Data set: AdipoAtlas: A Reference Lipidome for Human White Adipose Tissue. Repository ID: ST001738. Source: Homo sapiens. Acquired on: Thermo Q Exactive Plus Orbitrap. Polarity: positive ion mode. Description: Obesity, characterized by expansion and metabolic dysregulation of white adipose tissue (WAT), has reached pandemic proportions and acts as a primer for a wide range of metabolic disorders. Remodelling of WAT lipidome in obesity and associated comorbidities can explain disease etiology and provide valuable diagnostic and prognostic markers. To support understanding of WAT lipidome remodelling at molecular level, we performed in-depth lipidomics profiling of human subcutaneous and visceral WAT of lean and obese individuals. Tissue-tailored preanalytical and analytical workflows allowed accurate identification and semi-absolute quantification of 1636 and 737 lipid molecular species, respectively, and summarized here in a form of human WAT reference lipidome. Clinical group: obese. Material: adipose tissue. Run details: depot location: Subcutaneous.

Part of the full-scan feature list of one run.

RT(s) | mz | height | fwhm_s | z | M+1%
248 | 763.492 | 1.1e6 | 18 | 1 | 42
248 | 675.440 | 2.0e6 | 21 | - | -
248 | 741.981 | 1.3e6 | 19 | - | -
248 | 544.357 | 1.2e6 | 21 | - | -
248 | 279.151 | 1.2e6 | 7 | - | -
248 | 149.020 | 1.1e6 | 6 | - | -
248 | 530.016 | 1.0e6 | 15 | - | -
248 | 588.718 | 9.5e5 | 13 | - | -
248 | 565.374 | 9.2e5 | 20 | - | -
248 | 319.113 | 5.8e5 | 11 | - | -
249 | 559.367 | 1.1e6 | 17 | - | -
249 | 719.466 | 1.8e6 | 20 | - | -
249 | 609.400 | 1.6e6 | 18 | - | -
250 | 579.293 | 2.9e6 | 9 | 1 | 37
250 | 697.954 | 1.4e6 | 21 | - | -
250 | 279.166 | 8.2e5 | 9 | 1 | 31
250 | 675.941 | 1.5e6 | 20 | - | -
250 | 214.085 | 6.7e5 | 15 | - | -
251 | 141.000 | 3.3e6 | 3 | - | -
251 | 697.453 | 1.9e6 | 21 | - | -
251 | 653.928 | 1.4e6 | 21 | 2 | 50
251 | 342.168 | 7.6e5 | 9 | 1 | 22
251 | 330.264 | 7.5e5 | 11 | 1 | 23
251 | 214.084 | 6.9e5 | 8 | - | -
252 | 209.081 | 4.0e6 | 7 | 1 | 12
252 | 191.070 | 2.9e6 | 7 | 1 | 13
252 | 121.029 | 1.9e6 | 7 | - | -
252 | 190.050 | 1.9e6 | 9 | - | -
252 | 167.034 | 1.6e6 | 10 | - | -
252 | 324.217 | 1.4e6 | 11 | - | -
252 | 114.092 | 1.1e6 | 51 | - | -
252 | 273.185 | 3.1e6 | 11 | 1 | 17
252 | 631.414 | 1.7e6 | 21 | 2 | 72
252 | 609.902 | 1.1e6 | 20 | - | -
252 | 515.006 | 9.4e5 | 22 | - | -
252 | 265.143 | 7.8e5 | 9 | 1 | 23
252 | 676.443 | 6.9e5 | 19 | - | -
252 | 295.227 | 6.6e5 | 26 | - | -
253 | 125.986 | 1.5e6 | 24 | - | -
254 | 102.092 | 2.7e6 | 3 | - | -
254 | 515.341 | 6.6e5 | 23 | - | -
254 | 381.367 | 3.2e6 | 12 | 1 | 20
254 | 653.427 | 2.0e6 | 22 | - | -
254 | 543.361 | 9.8e5 | 18 | 2 | 43
254 | 521.348 | 7.2e5 | 8 | - | -
255 | 587.388 | 1.3e6 | 18 | 2 | 67
255 | 118.065 | 2.3e6 | 8 | - | -
257 | 214.085 | 7.3e5 | 6 | - | -
258 | 102.092 | 2.4e6 | 5 | - | -
258 | 361.222 | 5.8e5 | 11 | 1 | 19
259 | 118.065 | 2.2e6 | 11 | - | -
260 | 286.238 | 8.2e5 | 11 | 1 | 20
260 | 214.085 | 7.1e5 | 6 | - | -
260 | 214.095 | 7.9e5 | 13 | - | -
261 | 399.251 | 3.2e6 | 10 | 1 | 19
263 | 214.084 | 7.7e5 | 7 | - | -
265 | 100.076 | 5.7e6 | 4 | - | -
266 | 214.084 | 7.0e5 | 8 | - | -
267 | 264.253 | 1.3e6 | 11 | 1 | 14
267 | 338.230 | 1.1e6 | 10 | - | -
267 | 316.248 | 1.0e6 | 11 | 1 | 21
267 | 247.227 | 3.9e6 | 11 | 1 | 16
267 | 291.253 | 7.3e5 | 12 | 1 | 17
268 | 308.280 | 8.8e5 | 13 | - | -
271 | 214.095 | 8.1e5 | 12 | 1 | 9
274 | 454.374 | 6.4e5 | 20 | - | -
275 | 102.092 | 2.9e6 | 29 | - | -
277 | 283.149 | 1.3e6 | 11 | - | -
277 | 352.246 | 1.2e6 | 10 | 1 | 19
277 | 494.324 | 8.2e5 | 16 | 1 | 29
277 | 130.086 | 6.2e5 | 11 | - | -
277 | 330.264 | 1.8e6 | 11 | 1 | 20
278 | 214.084 | 8.4e5 | 18 | - | -
279 | 310.238 | 3.2e6 | 10 | 1 | 20
279 | 366.321 | 7.4e5 | 17 | - | -
279 | 107.050 | 6.5e5 | 9 | - | -
279 | 410.348 | 8.1e5 | 17 | 1 | 28
283 | 295.173 | 8.3e5 | 9 | - | -
283 | 214.095 | 7.9e5 | 9 | - | -
283 | 159.030 | 6.0e5 | 88 | - | -
284 | 534.356 | 9.8e5 | 11 | 2 | 57
285 | 512.343 | 1.5e6 | 11 | 2 | 53
285 | 490.832 | 1.1e6 | 11 | 2 | 32
286 | 329.211 | 2.0e6 | 10 | 1 | 25
286 | 114.092 | 1.1e6 | 37 | - | -
287 | 468.317 | 2.4e6 | 12 | 2 | 43
287 | 490.330 | 2.0e6 | 12 | - | -
289 | 446.304 | 2.3e6 | 11 | 2 | 42
289 | 301.216 | 1.9e6 | 9 | 1 | 23
289 | 424.290 | 1.3e6 | 11 | - | -
289 | 383.070 | 1.1e6 | 11 | 1 | 15
289 | 269.190 | 7.7e5 | 10 | 1 | 16
289 | 830.547 | 7.1e5 | 10 | 1 | 44
289 | 390.264 | 6.4e5 | 7 | 1 | 30
290 | 172.115 | 1.4e6 | 9 | - | -
291 | 786.521 | 9.2e5 | 12 | - | -
291 | 424.792 | 5.8e5 | 11 | - | -
292 | 125.986 | 1.4e6 | 104 | - | -
292 | 214.085 | 8.8e5 | 3 | - | -
292 | 492.346 | 6.9e5 | 7 | 2 | 54
293 | 102.092 | 2.5e6 | 7 | - | -
293 | 149.023 | 2.1e6 | 4 | - | -
293 | 742.494 | 1.1e6 | 10 | 1 | 45
293 | 698.468 | 8.7e5 | 11 | - | -
294 | 470.332 | 1.0e6 | 10 | 2 | 43
294 | 654.442 | 6.8e5 | 12 | 1 | 40
295 | 448.319 | 1.3e6 | 9 | 2 | 45
295 | 214.085 | 8.4e5 | 30 | - | -
296 | 426.306 | 1.4e6 | 10 | 2 | 47
296 | 214.095 | 7.5e5 | 18 | - | -
298 | 404.293 | 7.2e5 | 10 | - | -
298 | 149.023 | 1.9e6 | 10 | - | -
298 | 746.526 | 1.0e6 | 11 | 1 | 36
298 | 790.552 | 7.6e5 | 9 | - | -
299 | 323.275 | 5.1e6 | 14 | - | -
302 | 544.340 | 3.2e6 | 12 | 1 | 30
302 | 332.331 | 2.8e6 | 11 | 1 | 25
302 | 702.500 | 1.2e6 | 10 | 1 | 38
304 | 658.473 | 1.3e6 | 11 | 1 | 35
304 | 452.322 | 1.1e6 | 10 | 1 | 25
304 | 214.095 | 6.6e5 | 8 | - | -
306 | 570.421 | 1.7e6 | 11 | 1 | 31
306 | 614.447 | 1.6e6 | 10 | 1 | 30
306 | 424.342 | 6.2e5 | 11 | 1 | 30
306 | 502.293 | 6.1e5 | 11 | - | -
306 | 408.296 | 8.9e5 | 10 | - | -
306 | 512.416 | 6.0e5 | 18 | 1 | 33
308 | 526.395 | 2.1e6 | 11 | - | -
308 | 372.274 | 1.1e6 | 10 | - | -
308 | 468.390 | 6.9e5 | 23 | - | -
308 | 766.531 | 6.2e5 | 13 | 1 | 40
309 | 214.085 | 7.5e5 | 14 | - | -
310 | 527.399 | 6.0e5 | 11 | 1 | 20
311 | 102.092 | 2.8e6 | 32 | - | -
311 | 520.340 | 5.1e6 | 13 | 1 | 29
311 | 403.233 | 3.3e6 | 9 | 1 | 22
311 | 425.214 | 2.5e6 | 9 | - | -
311 | 104.107 | 1.9e6 | 16 | 1 | 6
311 | 722.505 | 9.3e5 | 13 | 1 | 46
311 | 329.159 | 6.1e5 | 9 | 1 | 18
312 | 482.369 | 3.2e6 | 10 | 1 | 27
312 | 424.363 | 7.1e5 | 23 | - | -
312 | 101.080 | 5.9e5 | 371 | - | -
312 | 441.189 | 5.9e5 | 10 | - | -
312 | 380.337 | 6.6e5 | 24 | - | -
313 | 438.343 | 4.4e6 | 10 | 1 | 23
313 | 678.478 | 1.6e6 | 13 | 1 | 35
313 | 298.347 | 1.1e6 | 15 | - | -
316 | 394.316 | 4.8e6 | 9 | 1 | 20
316 | 350.290 | 4.4e6 | 10 | 1 | 20
316 | 227.200 | 3.0e6 | 11 | - | -
316 | 590.426 | 2.6e6 | 12 | 1 | 34
316 | 634.452 | 2.1e6 | 11 | 1 | 36
316 | 333.263 | 1.9e6 | 10 | 1 | 21
316 | 114.092 | 1.1e6 | 10 | - | -
316 | 377.290 | 1.0e6 | 9 | 1 | 20
316 | 358.259 | 7.0e5 | 10 | - | -
316 | 219.174 | 6.2e5 | 10 | - | -
316 | 380.241 | 6.2e5 | 10 | - | -
318 | 289.237 | 2.5e6 | 10 | 1 | 17
318 | 311.219 | 2.4e6 | 10 | 1 | 17
318 | 214.095 | 7.4e5 | 10 | - | -
319 | 306.264 | 1.0e6 | 10 | 1 | 18
319 | 214.084 | 7.5e5 | 19 | - | -
320 | 547.404 | 1.1e6 | 11 | - | -
321 | 228.232 | 6.2e5 | 15 | 1 | 15
321 | 546.400 | 3.2e6 | 13 | - | -
321 | 502.374 | 2.9e6 | 13 | - | -
321 | 324.253 | 2.1e6 | 9 | 1 | 20
321 | 272.258 | 1.2e6 | 10 | - | -
321 | 251.164 | 5.8e5 | 9 | 1 | 16
323 | 503.377 | 8.3e5 | 13 | - | -
324 | 458.348 | 2.3e6 | 13 | - | -
325 | 214.095 | 7.3e5 | 12 | - | -
325 | 271.206 | 1.5e6 | 9 | - | -
325 | 278.269 | 8.4e5 | 10 | - | -
326 | 261.242 | 2.0e6 | 10 | 1 | 18
326 | 459.351 | 6.6e5 | 13 | - | -
326 | 414.321 | 1.7e6 | 12 | 1 | 23
327 | 114.092 | 1.1e6 | 34 | - | -
328 | 149.023 | 1.6e6 | 36 | - | -
328 | 370.295 | 1.5e6 | 12 | 1 | 22
328 | 172.097 | 1.2e6 | 9 | - | -
329 | 372.274 | 1.9e6 | 9 | 1 | 22
330 | 326.269 | 9.1e5 | 12 | - | -
330 | 394.256 | 7.2e5 | 10 | 1 | 26
331 | 314.342 | 7.0e5 | 12 | 1 | 22
332 | 214.096 | 8.3e5 | 4 | - | -
333 | 553.701 | 6.2e5 | 13 | - | -
334 | 102.092 | 2.6e6 | 4 | - | -
335 | 711.468 | 7.0e5 | 22 | 1 | 39
336 | 733.481 | 6.0e5 | 23 | 2 | 85
337 | 310.274 | 2.6e6 | 10 | 1 | 22
337 | 350.266 | 3.2e6 | 10 | 1 | 20
337 | 103.956 | 1.3e6 | 117 | - | -
337 | 214.084 | 8.1e5 | 30 | - | -
339 | 214.085 | 8.4e5 | 14 | - | -
339 | 141.000 | 3.4e6 | 91 | - | -
339 | 284.331 | 7.2e5 | 12 | - | -
341 | 689.455 | 7.3e5 | 21 | - | -
342 | 226.951 | 1.3e6 | 162 | - | -
342 | 214.095 | 7.3e5 | 9 | - | -
343 | 220.935 | 8.5e5 | 179 | - | -
344 | 102.092 | 2.8e6 | 12 | - | -
344 | 326.378 | 2.0e6 | 11 | 1 | 25
344 | 645.429 | 7.2e5 | 21 | - | -
344 | 667.442 | 6.7e5 | 23 | - | -
348 | 102.092 | 3.1e6 | 3 | - | -
348 | 228.232 | 1.2e6 | 10 | - | -
348 | 311.294 | 7.5e5 | 9 | - | -
349 | 304.300 | 1.2e6 | 11 | 1 | 26
350 | 304.227 | 1.1e6 | 10 | 1 | 21
351 | 214.084 | 7.7e5 | 10 | - | -
352 | 114.092 | 1.0e6 | 2 | - | -
352 | 497.343 | 6.4e5 | 15 | 1 | 16
354 | 102.092 | 2.8e6 | 9 | - | -
354 | 496.340 | 2.2e6 | 14 | - | -
355 | 214.084 | 8.9e5 | 15 | - | -
358 | 100.076 | 5.6e6 | 6 | - | -
360 | 214.094 | 5.8e5 | 5 | - | -
361 | 114.092 | 1.1e6 | 10 | - | -
361 | 102.092 | 3.0e6 | 8 | - | -
361 | 329.245 | 8.8e5 | 9 | - | -
361 | 526.431 | 6.4e5 | 25 | - | -
362 | 214.095 | 9.0e5 | 27 | 1 | 10
362 | 220.934 | 8.0e5 | 16 | - | -
363 | 289.253 | 1.4e6 | 9 | 1 | 22
363 | 438.379 | 9.9e5 | 30 | - | -
363 | 400.342 | 2.7e6 | 10 | 1 | 23
363 | 394.353 | 1.1e6 | 32 | - | -
363 | 482.405 | 8.3e5 | 28 | - | -
363 | 158.154 | 5.9e5 | 54 | - | -
365 | 149.023 | 1.4e6 | 4 | - | -
365 | 404.364 | 1.6e6 | 11 | - | -
365 | 226.951 | 1.4e6 | 35 | - | -
365 | 228.232 | 1.2e6 | 10 | - | -
366 | 103.956 | 1.1e6 | 3 | - | -
368 | 402.358 | 8.1e5 | 11 | - | -
369 | 214.084 | 7.8e5 | 8 | - | -
370 | 102.092 | 2.4e6 | 7 | - | -
370 | 556.442 | 6.6e5 | 9 | 1 | 34
370 | 149.023 | 1.4e6 | 13 | - | -
370 | 254.248 | 6.8e5 | 10 | 1 | 17
371 | 214.084 | 8.9e5 | 9 | - | -
371 | 551.381 | 7.2e5 | 12 | - | -
371 | 529.400 | 6.0e6 | 13 | 1 | 29
371 | 104.107 | 2.3e6 | 4 | - | -
371 | 275.258 | 6.6e5 | 16 | - | -
371 | 372.347 | 6.0e5 | 10 | - | -
371 | 333.300 | 5.7e5 | 50 | - | -
372 | 114.092 | 1.1e6 | 15 | - | -
373 | 306.300 | 1.2e6 | 54 | - | -
373 | 273.221 | 7.3e5 | 13 | - | -
373 | 289.274 | 1.6e6 | 54 | 1 | 21
373 | 350.326 | 1.2e6 | 50 | - | -
373 | 308.259 | 6.4e5 | 9 | - | -
374 | 512.416 | 1.0e6 | 9 | 1 | 36
374 | 125.986 | 1.2e6 | 4 | - | -
375 | 468.390 | 1.5e6 | 10 | 1 | 28
378 | 214.084 | 6.9e5 | 6 | - | -
379 | 330.300 | 3.6e6 | 10 | 1 | 23
379 | 352.282 | 3.4e6 | 9 | 1 | 20
379 | 102.092 | 2.9e6 | 11 | - | -
379 | 424.363 | 2.5e6 | 9 | 1 | 24
379 | 518.322 | 1.7e6 | 13 | 1 | 25
380 | 426.358 | 3.3e6 | 11 | - | -
380 | 526.359 | 7.2e5 | 9 | 2 | 47
381 | 504.345 | 9.9e5 | 9 | 2 | 57
382 | 380.337 | 3.0e6 | 9 | 1 | 22
382 | 482.332 | 1.2e6 | 9 | 2 | 52
382 | 427.361 | 8.3e5 | 10 | 1 | 15
382 | 363.310 | 8.1e5 | 9 | 1 | 32
383 | 125.986 | 1.3e6 | 16 | - | -
383 | 303.232 | 8.4e5 | 10 | 1 | 27
384 | 149.023 | 1.4e6 | 4 | - | -
384 | 214.084 | 8.7e5 | 8 | - | -
384 | 376.319 | 6.9e5 | 12 | - | -
385 | 214.095 | 9.4e5 | 39 | - | -
386 | 336.326 | 1.2e6 | 12 | 1 | 26
386 | 319.284 | 2.0e6 | 9 | 1 | 22
387 | 336.311 | 3.4e6 | 10 | 1 | 20
387 | 460.319 | 1.0e6 | 10 | 1 | 20
387 | 102.092 | 2.2e6 | 5 | - | -
387 | 379.238 | 8.8e5 | 9 | 1 | 26
387 | 325.235 | 8.6e5 | 9 | - | -
388 | 438.306 | 6.7e5 | 10 | 1 | 15
389 | 149.023 | 1.3e6 | 19 | - | -
389 | 275.258 | 5.6e6 | 9 | 1 | 17
389 | 292.285 | 3.0e6 | 9 | 1 | 18
390 | 114.092 | 1.0e6 | 10 | - | -
391 | 462.335 | 7.1e5 | 10 | 2 | 49
391 | 439.303 | 6.5e5 | 10 | 1 | 30
392 | 214.085 | 9.0e5 | 12 | - | -
393 | 567.355 | 7.0e5 | 10 | 1 | 34
393 | 619.369 | 9.9e5 | 12 | - | -
394 | 528.393 | 2.8e6 | 13 | - | -
394 | 367.245 | 6.9e5 | 11 | - | -
395 | 358.295 | 8.7e5 | 9 | 1 | 26
395 | 440.322 | 7.5e5 | 10 | 2 | 48
395 | 100.076 | 5.8e6 | 11 | - | -
397 | 141.000 | 3.4e6 | 73 | - | -
397 | 105.954 | 5.9e5 | 159 | - | -
397 | 548.301 | 1.1e6 | 11 | - | -
397 | 544.337 | 9.2e5 | 11 | - | -
398 | 531.274 | 1.5e6 | 9 | - | -
398 | 125.986 | 1.2e6 | 10 | - | -
398 | 214.084 | 9.3e5 | 9 | - | -
399 | 102.092 | 2.7e6 | 12 | - | -
401 | 349.237 | 2.4e6 | 9 | 1 | 22
401 | 352.321 | 2.1e6 | 12 | 1 | 24
401 | 287.237 | 1.9e6 | 11 | 1 | 25
401 | 366.264 | 1.3e6 | 10 | 1 | 24
401 | 374.303 | 8.4e5 | 12 | 1 | 27
401 | 487.352 | 7.9e5 | 11 | - | -
402 | 364.282 | 2.0e6 | 10 | 1 | 23
402 | 114.092 | 1.1e6 | 9 | - | -
402 | 371.219 | 1.0e6 | 9 | 1 | 24
402 | 730.531 | 6.4e5 | 9 | 1 | 42
403 | 324.290 | 1.7e6 | 10 | - | -
403 | 125.986 | 1.3e6 | 4 | - | -
403 | 226.951 | 1.3e6 | 17 | - | -
404 | 214.084 | 7.6e5 | 8 | - | -
404 | 214.094 | 5.8e5 | 11 | - | -
405 | 280.263 | 5.6e6 | 9 | 1 | 19
405 | 149.023 | 1.3e6 | 2 | - | -
405 | 686.505 | 7.1e5 | 10 | 1 | 34
407 | 226.951 | 1.4e6 | 2 | - | -
407 | 351.250 | 7.7e5 | 9 | - | -
410 | 226.951 | 1.3e6 | 3 | - | -
410 | 214.084 | 1.1e6 | 13 | - | -
411 | 642.478 | 6.4e5 | 11 | - | -
411 | 226.951 | 1.5e6 | 8 | - | -
411 | 149.023 | 1.4e6 | 6 | - | -
412 | 171.138 | 1.2e6 | 4 | - | -
412 | 214.095 | 9.2e5 | 6 | - | -
412 | 255.232 | 9.6e5 | 9 | 1 | 16
414 | 598.452 | 7.8e5 | 11 | 1 | 33
415 | 102.092 | 3.1e6 | 9 | - | -
415 | 171.138 | 2.7e6 | 8 | 1 | 11
416 | 403.305 | 1.1e6 | 8 | 1 | 28
416 | 554.426 | 8.9e5 | 10 | - | -
417 | 100.076 | 5.6e6 | 2 | - | -
419 | 214.084 | 1.0e6 | 6 | - | -
419 | 102.092 | 2.8e6 | 3 | - | -
420 | 100.076 | 5.8e6 | 4 | - | -
422 | 480.345 | 4.4e6 | 16 | 1 | 30
422 | 510.400 | 1.2e6 | 9 | 1 | 29
422 | 372.145 | 5.9e5 | 8 | 1 | 29
422 | 158.154 | 5.9e5 | 81 | - | -
423 | 425.267 | 8.8e5 | 10 | 1 | 21
423 | 214.095 | 8.4e5 | 13 | - | -
423 | 285.221 | 5.8e5 | 9 | 1 | 23
425 | 102.092 | 2.9e6 | 11 | - | -
425 | 424.263 | 2.7e6 | 9 | - | -
425 | 104.107 | 2.1e6 | 4 | - | -
425 | 380.277 | 9.1e5 | 9 | - | -
426 | 466.374 | 1.6e6 | 9 | 1 | 28
426 | 149.023 | 1.4e6 | 69 | - | -
427 | 226.951 | 1.5e6 | 29 | 1 | 3
427 | 214.084 | 8.9e5 | 9 | - | -
427 | 340.285 | 7.9e5 | 10 | 1 | 22
429 | 422.347 | 1.9e6 | 10 | 1 | 25
430 | 214.095 | 7.8e5 | 7 | - | -
430 | 214.085 | 7.6e5 | 3 | - | -
431 | 440.410 | 2.2e6 | 10 | 1 | 26
431 | 438.298 | 6.3e5 | 10 | 1 | 25
433 | 214.084 | 8.2e5 | 11 | - | -
434 | 102.092 | 2.6e6 | 19 | - | -
434 | 378.321 | 2.0e6 | 9 | 1 | 26
434 | 214.095 | 1.1e6 | 13 | 1 | 9
434 | 361.295 | 6.2e5 | 9 | 1 | 23
435 | 401.341 | 7.3e5 | 9 | 1 | 31
436 | 159.030 | 7.0e5 | 105 | - | -
436 | 255.232 | 7.6e5 | 15 | 1 | 16
438 | 100.076 | 5.9e6 | 10 | - | -
438 | 427.357 | 1.2e6 | 8 | 1 | 29
439 | 377.266 | 2.8e6 | 9 | 1 | 21
439 | 482.360 | 1.4e6 | 18 | 1 | 24
439 | 485.360 | 1.1e6 | 9 | 1 | 30
439 | 317.269 | 1.1e6 | 9 | 1 | 23
439 | 393.240 | 6.6e5 | 8 | 1 | 22
439 | 506.361 | 6.4e5 | 17 | - | -
439 | 438.379 | 5.8e5 | 10 | - | -
439 | 334.295 | 6.5e5 | 9 | 1 | 27
440 | 214.084 | 9.1e5 | 15 | - | -
440 | 114.092 | 1.2e6 | 59 | - | -
440 | 339.250 | 1.1e6 | 9 | 1 | 20
441 | 270.279 | 1.3e6 | 9 | - | -
443 | 100.076 | 5.6e6 | 6 | - | -
443 | 400.306 | 8.5e5 | 9 | - | -
445 | 679.418 | 3.7e6 | 9 | 1 | 45
445 | 141.000 | 3.5e6 | 31 | - | -
445 | 674.462 | 3.0e6 | 9 | 1 | 46
445 | 466.425 | 9.5e5 | 9 | 1 | 33
445 | 695.391 | 2.7e6 | 10 | 1 | 46
445 | 214.095 | 9.8e5 | 15 | - | -
445 | 214.085 | 9.0e5 | 10 | - | -
448 | 100.076 | 5.9e6 | 3 | - | -
448 | 220.935 | 9.3e5 | 106 | - | -
451 | 118.065 | 2.3e6 | 194 | - | -
